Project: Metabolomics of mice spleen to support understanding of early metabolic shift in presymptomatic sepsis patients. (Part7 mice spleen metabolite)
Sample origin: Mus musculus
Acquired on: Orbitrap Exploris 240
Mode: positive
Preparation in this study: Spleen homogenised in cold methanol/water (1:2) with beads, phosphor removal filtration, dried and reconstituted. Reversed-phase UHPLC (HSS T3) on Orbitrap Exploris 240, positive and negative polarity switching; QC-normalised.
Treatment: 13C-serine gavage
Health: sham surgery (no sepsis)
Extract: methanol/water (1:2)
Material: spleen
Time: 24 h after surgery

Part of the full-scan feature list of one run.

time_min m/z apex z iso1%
4.83 501.776 8.5e5 2 43
4.83 246.145 5.2e5 - -
4.83 157.097 4.2e5 - -
4.83 375.224 3.1e5 - -
4.84 258.145 1.0e6 - -
4.84 237.176 2.8e5 - -
4.84 473.345 2.7e5 - -
4.85 384.188 1.5e6 1 19
4.85 473.265 8.8e5 2 44
4.85 301.205 7.6e5 - -
4.85 400.231 5.1e5 - -
4.86 233.113 2.6e6 1 10
4.86 311.124 1.9e6 1 14
4.86 359.265 1.7e6 - -
4.86 318.177 1.4e6 - -
4.86 222.656 1.2e6 2 18
4.86 416.262 1.2e6 1 18
4.86 279.101 8.0e5 1 14
4.86 261.090 7.9e5 1 10
4.86 104.071 6.8e5 - -
4.86 237.163 5.8e5 - -
4.86 400.753 5.3e5 2 41
4.86 183.076 4.8e5 - -
4.86 341.709 4.7e5 - -
4.86 255.095 4.7e5 1 23
4.86 336.225 4.3e5 - -
4.86 409.245 4.0e5 - -
4.86 155.082 2.8e5 - -
4.87 732.379 2.1e6 1 38
4.87 345.213 1.9e6 - -
4.87 517.160 9.2e5 - -
4.87 252.159 7.5e5 1 16
4.87 445.733 6.5e5 2 30
4.87 317.159 6.1e5 2 32
4.87 260.160 5.8e5 - -
4.87 477.250 5.4e5 - -
4.87 275.125 4.5e5 - -
4.87 227.100 4.3e5 - -
4.87 361.245 3.9e5 - -
4.87 288.156 3.9e5 - -
4.87 245.113 3.7e5 - -
4.87 461.274 3.3e5 - -
4.87 171.113 3.3e5 - -
4.87 386.240 2.7e5 - -
4.88 306.166 2.3e6 1 15
4.88 375.235 1.1e6 1 19
4.88 604.896 1.0e6 2 69
4.88 424.207 1.0e6 2 53
4.88 403.599 7.4e5 3 64
4.88 335.188 6.8e5 - -
4.88 187.108 5.5e5 - -
4.88 440.225 5.1e5 - -
4.88 400.255 4.7e5 - -
4.88 393.653 4.0e5 2 43
4.88 364.724 3.5e5 2 35
4.88 74.060 3.5e5 - -
4.88 363.201 3.2e5 - -
4.88 270.145 2.9e5 - -
4.88 377.684 2.7e5 2 35
4.90 603.262 6.6e5 - -
4.90 331.198 6.0e5 - -
4.90 431.261 5.9e5 - -
4.90 215.660 4.4e5 - -
4.90 317.182 3.3e5 - -
4.91 336.729 1.6e6 2 30
4.91 349.185 1.3e6 - -
4.91 304.187 6.5e5 - -
4.91 345.225 4.3e5 - -
4.91 495.272 3.3e5 - -
4.92 320.182 2.8e6 2 30
4.92 259.161 2.0e6 3 42
4.92 401.731 1.2e6 2 29
4.92 802.455 1.1e6 2 92
4.92 401.982 8.9e5 - -
4.92 237.090 6.8e5 - -
4.92 639.358 6.2e5 - -
4.92 415.197 5.5e5 - -
4.92 426.246 4.7e5 1 32
4.92 251.166 3.2e5 - -
4.92 402.247 3.1e5 - -
4.93 317.218 2.8e6 1 18
4.93 489.249 1.5e6 2 50
4.93 248.666 8.6e5 - -
4.93 404.175 6.1e5 - -
4.93 614.171 5.9e5 - -
4.93 251.064 5.7e5 - -
4.93 113.035 5.3e5 - -
4.93 614.372 5.1e5 - -
4.93 496.324 5.0e5 - -
4.93 767.213 4.1e5 2 57
4.93 613.770 4.1e5 - -
4.93 305.687 4.0e5 - -
4.93 453.209 3.5e5 - -
4.93 614.573 3.0e5 - -
4.94 234.650 1.9e6 2 26
4.94 604.318 1.7e6 1 36
4.94 468.293 1.5e6 - -
4.94 206.139 1.5e6 - -
4.94 356.745 1.4e6 2 26
4.94 197.626 1.1e6 - -
